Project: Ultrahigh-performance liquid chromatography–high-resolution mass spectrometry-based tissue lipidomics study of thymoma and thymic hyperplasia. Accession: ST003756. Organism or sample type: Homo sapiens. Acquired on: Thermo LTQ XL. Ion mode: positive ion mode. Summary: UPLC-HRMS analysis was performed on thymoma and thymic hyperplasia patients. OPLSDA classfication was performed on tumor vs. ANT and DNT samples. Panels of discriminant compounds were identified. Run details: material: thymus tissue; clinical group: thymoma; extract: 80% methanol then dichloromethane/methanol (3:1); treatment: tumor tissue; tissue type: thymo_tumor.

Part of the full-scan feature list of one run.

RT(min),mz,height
9.02,198.704,2.4e4
9.02,760.837,2.1e4
9.02,196.251,2.0e4
9.02,810.764,2.0e4
9.02,810.449,1.9e4
9.02,760.869,1.7e4
9.02,761.348,1.6e4
9.02,786.560,1.5e4
9.02,760.252,1.3e4
9.02,811.727,1.1e4
9.02,760.317,1.1e4
9.02,797.083,1.0e4
9.03,760.718,3.1e4
9.03,839.622,1.8e4
9.03,760.286,1.4e4
9.03,760.177,1.0e4
9.03,761.022,9.9e3
9.03,719.577,7.9e3
9.03,763.217,6.1e3
9.05,760.501,5.5e4
9.05,760.477,3.4e4
9.05,202.652,3.1e4
9.05,760.750,2.2e4
9.05,760.358,1.7e4
9.05,821.620,1.6e4
9.05,202.903,1.6e4
9.05,811.706,1.4e4
9.05,810.810,1.3e4
9.05,810.346,1.0e4
9.05,810.268,1.0e4
9.05,810.933,9.4e3
9.05,812.814,9.1e3
9.05,174.466,8.8e3
9.06,771.606,7.1e4
9.06,794.568,3.9e4
9.06,760.446,2.5e4
9.06,811.672,2.5e4
9.06,811.665,2.4e4
9.06,760.461,2.4e4
9.06,814.571,1.9e4
9.06,760.909,1.2e4
9.06,196.371,1.0e4
9.06,198.786,5.3e3
9.08,761.556,7.4e4
9.08,811.647,5.0e4
9.08,706.573,3.6e4
9.08,810.500,2.6e4
9.08,811.543,2.6e4
9.08,785.641,1.9e4
9.08,760.836,1.5e4
9.08,810.380,1.5e4
9.08,760.996,1.0e4
9.08,810.896,1.0e4
9.08,810.154,8.3e3
9.08,760.236,6.6e3
9.08,810.255,6.4e3
9.09,761.567,8.3e4
9.09,760.660,5.6e4
9.09,810.676,4.3e4
9.09,810.434,1.9e4
9.09,794.816,1.5e4
9.09,811.762,1.1e4
9.09,811.490,9.5e3
9.09,810.352,9.1e3
9.09,202.778,7.9e3
9.11,810.694,3.0e4
9.11,738.542,2.1e4
9.11,811.725,1.2e4
9.11,926.566,1.2e4
9.11,848.553,1.1e4
9.11,813.288,8.2e3
9.11,810.299,8.2e3
9.11,760.916,7.9e3
9.11,787.529,7.6e3
9.11,765.597,5.9e3
9.12,797.622,4.2e4
9.12,772.608,1.7e4
9.12,810.423,1.3e4
9.12,811.500,1.3e4
9.12,810.332,8.1e3
9.12,810.317,7.4e3
9.12,811.737,7.0e3
9.14,196.822,2.7e4
9.14,832.578,2.6e4
9.14,810.737,1.3e4
9.14,198.712,1.1e4
9.14,787.555,1.0e4
9.14,760.821,8.6e3
9.14,810.308,6.2e3
9.15,634.538,4.0e4
9.15,760.500,2.9e4
9.15,739.545,1.0e4
9.15,784.584,8.6e3
9.17,759.626,1.5e4
9.17,798.625,1.2e4
9.17,927.568,6.8e3
9.17,724.527,6.0e3
9.18,761.616,3.9e4
9.18,732.590,2.9e4
9.18,761.658,1.1e4
